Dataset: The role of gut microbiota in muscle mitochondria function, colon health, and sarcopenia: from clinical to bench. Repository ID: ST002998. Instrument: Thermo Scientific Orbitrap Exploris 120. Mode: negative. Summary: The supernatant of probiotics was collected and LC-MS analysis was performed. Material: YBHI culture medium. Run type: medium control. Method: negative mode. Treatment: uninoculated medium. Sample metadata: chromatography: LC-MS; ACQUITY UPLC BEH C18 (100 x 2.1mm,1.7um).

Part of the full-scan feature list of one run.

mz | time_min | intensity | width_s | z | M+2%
96.0 | 0.32 | 2.1e5 | 7 | - | -
200.1 | 0.33 | 3.0e6 | 4 | - | -
166.1 | 0.33 | 2.9e6 | 3 | - | -
184.1 | 0.33 | 2.7e6 | 2 | - | -
155.1 | 0.33 | 2.7e6 | 4 | - | -
180.1 | 0.33 | 2.6e6 | 3 | - | -
248.1 | 0.33 | 2.4e6 | 3 | - | -
198.1 | 0.33 | 2.2e6 | 3 | 1 | -
149.0 | 0.33 | 2.2e6 | 3 | - | -
262.1 | 0.33 | 2.1e6 | 2 | - | -
279.2 | 0.33 | 2.1e6 | 3 | - | -
227.2 | 0.33 | 2.1e6 | 3 | - | -
253.2 | 0.33 | 1.9e6 | 3 | - | -
151.0 | 0.33 | 1.9e6 | 3 | - | -
351.2 | 0.33 | 1.8e6 | 3 | 1 | -
379.2 | 0.33 | 1.7e6 | 3 | - | -
234.1 | 0.33 | 1.5e6 | 3 | 1 | -
225.2 | 0.33 | 1.5e6 | 3 | 1 | 28
174.1 | 0.33 | 1.4e6 | 3 | - | -
299.2 | 0.33 | 1.3e6 | 5 | - | -
164.1 | 0.33 | 1.2e6 | 4 | - | -
214.1 | 0.33 | 1.2e6 | 3 | - | -
178.1 | 0.33 | 1.1e6 | 3 | - | -
244.1 | 0.33 | 1.0e6 | 3 | - | -
131.1 | 0.33 | 1.0e6 | 3 | - | -
356.2 | 0.33 | 9.8e5 | 3 | - | -
292.1 | 0.33 | 9.5e5 | 3 | - | -
269.1 | 0.33 | 9.3e5 | 3 | - | -
347.2 | 0.33 | 8.6e5 | 2 | - | -
400.2 | 0.33 | 8.4e5 | 3 | - | -
346.2 | 0.33 | 7.5e5 | 3 | - | -
334.2 | 0.33 | 7.3e5 | 2 | - | -
140.0 | 0.33 | 7.1e5 | 3 | - | -
185.1 | 0.33 | 7.1e5 | 3 | - | -
208.1 | 0.33 | 6.7e5 | 3 | - | -
333.1 | 0.33 | 6.4e5 | 3 | - | -
241.2 | 0.33 | 6.2e5 | 2 | - | -
236.1 | 0.33 | 6.0e5 | 3 | - | -
269.2 | 0.33 | 5.6e5 | 3 | - | -
343.2 | 0.33 | 4.7e5 | 2 | - | -
368.2 | 0.33 | 4.6e5 | 3 | - | -
221.1 | 0.33 | 4.5e5 | 2 | - | -
175.0 | 0.33 | 4.4e5 | 2 | - | -
216.1 | 0.33 | 3.5e5 | 3 | - | -
329.2 | 0.33 | 3.2e5 | 5 | - | -
358.2 | 0.33 | 3.0e5 | 2 | - | -
327.2 | 0.33 | 3.0e5 | 4 | - | -
355.2 | 0.33 | 2.8e5 | 4 | - | -
252.1 | 0.33 | 2.7e5 | 3 | - | -
176.0 | 0.33 | 2.5e5 | 4 | - | -
308.1 | 0.33 | 1.9e5 | 4 | - | -
364.2 | 0.33 | 1.8e5 | 7 | - | -
372.2 | 0.33 | 1.5e5 | 4 | - | -
298.2 | 0.35 | 1.9e6 | 3 | - | -
309.1 | 0.35 | 1.9e6 | 3 | - | -
156.1 | 0.35 | 1.3e6 | 4 | - | -
267.0 | 0.35 | 3.7e5 | 3 | - | -
410.2 | 0.35 | 2.4e5 | 3 | - | -
195.9 | 0.36 | 2.1e6 | 3 | - | -
210.0 | 0.36 | 5.3e5 | 5 | - | -
411.2 | 0.36 | 4.2e5 | 3 | - | -
168.1 | 0.36 | 1.6e5 | 5 | - | -
153.1 | 0.37 | 1.2e6 | 4 | - | -
348.1 | 0.37 | 8.0e5 | 3 | - | -
535.3 | 0.37 | 7.9e5 | 3 | - | -
109.0 | 0.37 | 3.2e5 | 3 | - | -
451.3 | 0.37 | 2.5e5 | 5 | - | -
341.1 | 0.38 | 8.9e5 | 3 | - | -
423.1 | 0.38 | 1.5e5 | 3 | - | -
363.1 | 0.39 | 3.8e5 | 3 | - | -
553.2 | 0.39 | 2.0e5 | 3 | - | -
315.1 | 0.40 | 2.1e6 | 3 | - | -
169.1 | 0.40 | 1.7e6 | 8 | - | -
145.0 | 0.40 | 1.7e6 | 3 | - | -
114.0 | 0.41 | 2.2e6 | 4 | - | -
250.0 | 0.41 | 2.6e5 | 3 | - | -
339.1 | 0.41 | 2.5e5 | 4 | - | -
379.3 | 0.42 | 2.6e6 | 2 | - | -
313.2 | 0.42 | 2.0e6 | 6 | - | -
264.0 | 0.42 | 1.2e6 | 5 | - | -
365.3 | 0.42 | 8.5e5 | 3 | - | -
206.1 | 0.42 | 8.2e5 | 3 | - | -
333.1 | 0.42 | 5.0e5 | 5 | - | -
267.2 | 0.42 | 2.4e5 | 8 | - | -
351.2 | 0.43 | 2.8e6 | 3 | - | -
232.0 | 0.43 | 2.6e6 | 4 | - | -
253.2 | 0.43 | 1.9e6 | 3 | - | -
515.4 | 0.43 | 1.8e6 | 3 | - | -
543.4 | 0.43 | 1.6e6 | 2 | 1 | -
124.0 | 0.43 | 1.6e6 | 3 | - | -
148.0 | 0.43 | 1.3e6 | 4 | - | -
178.1 | 0.43 | 1.0e6 | 3 | - | -
356.1 | 0.43 | 1.0e6 | 5 | - | -
415.3 | 0.43 | 9.0e5 | 3 | - | -
337.2 | 0.43 | 7.2e5 | 5 | - | -
269.2 | 0.43 | 6.5e5 | 2 | - | -
400.2 | 0.43 | 6.1e5 | 2 | - | -
134.0 | 0.43 | 5.8e5 | 2 | - | -
409.1 | 0.43 | 5.3e5 | 3 | - | -
389.1 | 0.43 | 4.2e5 | 3 | - | -
